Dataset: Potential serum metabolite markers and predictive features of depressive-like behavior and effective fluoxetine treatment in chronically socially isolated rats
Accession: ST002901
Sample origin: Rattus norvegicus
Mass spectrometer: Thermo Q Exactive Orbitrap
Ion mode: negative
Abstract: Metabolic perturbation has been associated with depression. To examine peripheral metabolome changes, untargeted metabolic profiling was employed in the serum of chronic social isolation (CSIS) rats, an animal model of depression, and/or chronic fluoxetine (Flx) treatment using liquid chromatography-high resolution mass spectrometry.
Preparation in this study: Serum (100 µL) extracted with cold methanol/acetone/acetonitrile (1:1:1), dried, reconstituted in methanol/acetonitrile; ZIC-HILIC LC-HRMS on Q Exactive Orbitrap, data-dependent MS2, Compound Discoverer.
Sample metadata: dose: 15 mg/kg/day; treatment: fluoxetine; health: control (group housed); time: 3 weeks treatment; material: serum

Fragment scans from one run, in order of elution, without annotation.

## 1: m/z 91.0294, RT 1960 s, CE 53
[57.5746,100]
[78.7298,88]
[79.4286,89]

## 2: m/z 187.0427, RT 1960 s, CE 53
[66.0097,62]
[105.0452,54]
[115.0220,83]
[187.0423,100]

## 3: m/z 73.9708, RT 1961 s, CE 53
[53.6683,91]
[59.9972,100]
[61.5061,85]
[71.6285,88]

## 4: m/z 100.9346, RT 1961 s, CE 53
[52.2748,75]
[61.7249,100]
[66.8092,97]

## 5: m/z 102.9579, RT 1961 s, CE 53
[52.5247,94]
[54.2134,83]
[55.7061,79]
[57.5809,87]
[60.8430,82]
[68.0825,91]
[68.6724,81]
[93.7293,100]

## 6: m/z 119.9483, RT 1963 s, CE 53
[56.9812,5]
[61.9883,100]
[73.8920,5]
[80.0887,5]
[83.9541,6]

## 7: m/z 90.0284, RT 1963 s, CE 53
[52.3573,25]
[54.2645,27]
[70.0614,35]
[90.0287,100]

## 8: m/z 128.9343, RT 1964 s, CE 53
[53.6253,74]
[56.0950,84]
[63.4904,84]
[63.5313,82]
[64.5762,99]
[78.6899,86]
[120.1814,100]

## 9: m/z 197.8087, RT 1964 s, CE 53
[52.7727,25]
[53.4737,25]
[54.1567,22]
[73.8463,26]
[78.4374,29]
[132.3542,31]
[160.8426,33]
[162.8404,100]
[197.8080,40]

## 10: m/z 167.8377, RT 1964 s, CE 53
[53.8453,27]
[61.1631,27]
[65.2680,30]
[65.6129,28]
[132.8692,100]
[145.4404,35]

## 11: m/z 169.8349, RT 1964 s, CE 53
[60.1066,17]
[74.5792,25]
[91.9732,36]
[132.8691,42]
[134.8668,100]
[137.5828,22]
[141.3330,23]

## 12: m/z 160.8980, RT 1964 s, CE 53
[52.2229,62]
[70.1506,71]
[70.2449,76]
[87.4190,84]
[91.3158,76]
[94.0497,81]
[107.5108,79]
[118.2262,72]
[134.3534,71]
[146.4006,100]

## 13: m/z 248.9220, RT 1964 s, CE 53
[66.8751,88]
[83.7522,74]
[95.2271,85]
[96.9576,76]
[104.7800,78]
[105.0470,90]
[114.4689,79]
[144.7470,91]
[217.3755,88]
[243.8592,100]

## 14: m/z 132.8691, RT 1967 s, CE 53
[64.0730,11]
[85.2377,15]
[97.4592,14]
[132.8696,100]

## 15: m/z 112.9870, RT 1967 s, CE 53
[54.8087,23]
[55.7988,20]
[57.5922,20]
[68.9957,100]
[87.6932,24]
[93.3146,25]
[111.0946,25]

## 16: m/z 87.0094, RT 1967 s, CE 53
[55.9621,100]
[59.3376,94]

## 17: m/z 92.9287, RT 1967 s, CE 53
[59.9138,42]
[64.0064,40]
[65.0145,100]
[78.9618,47]

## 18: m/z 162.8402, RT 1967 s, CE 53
[50.4255,74]
[52.0402,77]
[52.9319,73]
[65.4238,73]
[74.7802,73]
[85.8067,91]
[93.3112,77]
[109.6854,80]
[118.3394,75]
[139.9224,100]

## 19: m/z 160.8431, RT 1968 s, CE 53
[76.9932,55]
[91.9737,76]
[136.9085,57]
[160.8423,100]

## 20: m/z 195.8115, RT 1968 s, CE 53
[63.9934,46]
[80.6655,39]
[134.5657,41]
[160.8430,100]
[168.3367,40]
[195.8114,47]

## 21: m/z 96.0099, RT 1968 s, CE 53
[50.0032,75]
[68.0141,100]
[75.0796,52]
[91.9740,61]

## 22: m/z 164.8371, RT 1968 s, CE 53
[54.5841,83]
[55.1223,72]
[55.2381,79]
[57.1317,92]
[76.5556,83]
[84.7364,81]
[91.9730,98]
[99.6549,100]
[113.7715,85]
[142.8700,98]

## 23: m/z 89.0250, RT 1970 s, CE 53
[65.0388,1]
[71.0138,3]
[87.0094,2]
[89.0250,100]

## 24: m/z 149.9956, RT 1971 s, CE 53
[106.0065,98]
[115.0001,73]
[121.8803,76]
[149.9953,100]

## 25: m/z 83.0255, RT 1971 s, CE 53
[53.9253,51]
[65.7613,56]
[72.0287,51]
[75.8483,49]
[78.6621,57]
[83.0255,100]

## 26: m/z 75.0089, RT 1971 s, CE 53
[50.9367,27]
[53.3794,30]
[54.2817,25]
[56.8571,36]
[57.2819,33]
[75.0088,100]

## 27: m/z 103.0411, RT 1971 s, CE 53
[50.2035,76]
[59.2095,86]
[62.9091,91]
[67.7398,92]
[69.2737,100]
[100.9302,98]

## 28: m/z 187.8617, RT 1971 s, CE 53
[55.0709,53]
[61.9883,100]
[91.9762,72]
[94.9578,51]

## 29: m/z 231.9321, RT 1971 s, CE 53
[58.9380,64]
[61.9883,100]
[63.4957,65]
[65.6178,74]
[170.2356,71]

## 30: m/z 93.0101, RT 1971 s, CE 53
[54.6354,46]
[58.4538,55]
[61.3174,56]
[65.0146,67]
[65.6987,57]
[72.3648,57]
[73.1898,58]
[87.7121,57]
[93.0102,100]

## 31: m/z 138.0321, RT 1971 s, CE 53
[52.7662,85]
[53.7167,70]
[54.1456,70]
[54.5146,66]
[56.1890,75]
[60.0090,99]
[63.2291,81]
[63.9409,72]
[65.2996,72]
[65.5303,74]
[71.1698,92]
[71.7813,81]
[93.6068,88]
[128.8359,100]

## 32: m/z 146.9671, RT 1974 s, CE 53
[61.9882,100]

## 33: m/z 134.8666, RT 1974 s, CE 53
[90.0649,11]
[104.8737,10]
[134.8668,100]

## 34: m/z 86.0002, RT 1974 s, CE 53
[66.7724,29]
[71.0752,34]
[77.2611,34]
[86.0002,100]

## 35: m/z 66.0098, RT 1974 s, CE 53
[61.9731,6]
[62.6527,6]
[62.7913,5]
[63.5355,5]
[66.0097,100]

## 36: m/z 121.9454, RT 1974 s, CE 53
[58.9120,15]
[60.7028,15]
[61.9883,100]
[92.2406,19]
[100.3786,18]

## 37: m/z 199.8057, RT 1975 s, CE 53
[62.4024,81]
[62.8518,81]
[64.4894,77]
[66.0925,97]
[67.5996,93]
[68.7702,98]
[73.4602,91]
[76.1828,90]
[83.5117,100]
[134.8940,96]
[135.6477,98]

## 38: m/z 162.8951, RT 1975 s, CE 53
[53.2021,76]
[56.0727,87]
[98.5097,89]
[120.9441,100]
[126.2413,88]

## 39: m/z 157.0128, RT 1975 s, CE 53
[51.5940,65]
[52.9181,60]
[58.7240,64]
[58.8340,71]
[59.0233,68]
[60.1979,66]
[83.3944,78]
[98.7178,88]
[98.8252,100]
[112.9747,84]
[153.6582,87]

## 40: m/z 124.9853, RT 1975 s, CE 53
[51.2974,82]
[53.3580,87]
[61.1534,86]
[82.0914,84]
[101.0237,100]
[104.7002,91]

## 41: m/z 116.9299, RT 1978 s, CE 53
[51.1808,16]
[51.4136,17]
[53.8117,19]
[58.1599,17]
[59.2751,16]
[62.6781,17]
[68.8692,22]
[73.0297,18]
[84.4774,15]
[99.9269,100]
[109.6908,19]
[116.9300,84]

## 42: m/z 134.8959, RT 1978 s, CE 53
[96.9248,31]
[99.9270,77]
[119.1581,35]
[134.8959,100]

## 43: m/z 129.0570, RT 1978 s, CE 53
[58.6177,81]
[69.0393,76]
[84.9654,81]
[118.6460,93]
[123.8936,100]

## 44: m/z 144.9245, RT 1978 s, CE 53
[57.3761,81]
[57.7625,95]
[59.2546,87]
[62.4135,100]

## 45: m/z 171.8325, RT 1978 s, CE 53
[51.3952,51]
[60.8435,50]
[73.3492,52]
[95.5397,47]
[97.0636,48]
[109.5330,56]
[134.8666,100]
[146.5415,54]

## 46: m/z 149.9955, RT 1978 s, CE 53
[51.8055,83]
[56.5964,82]
[64.4738,95]
[65.2668,100]
[66.3311,91]
[68.2828,93]
[70.6469,100]
[82.8703,95]
[101.1829,100]

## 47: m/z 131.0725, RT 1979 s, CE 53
[50.6461,84]
[51.3744,81]
[52.5620,91]
[56.5688,85]
[59.9849,99]
[62.8645,89]
[75.3715,97]
[108.5628,97]
[120.4021,100]
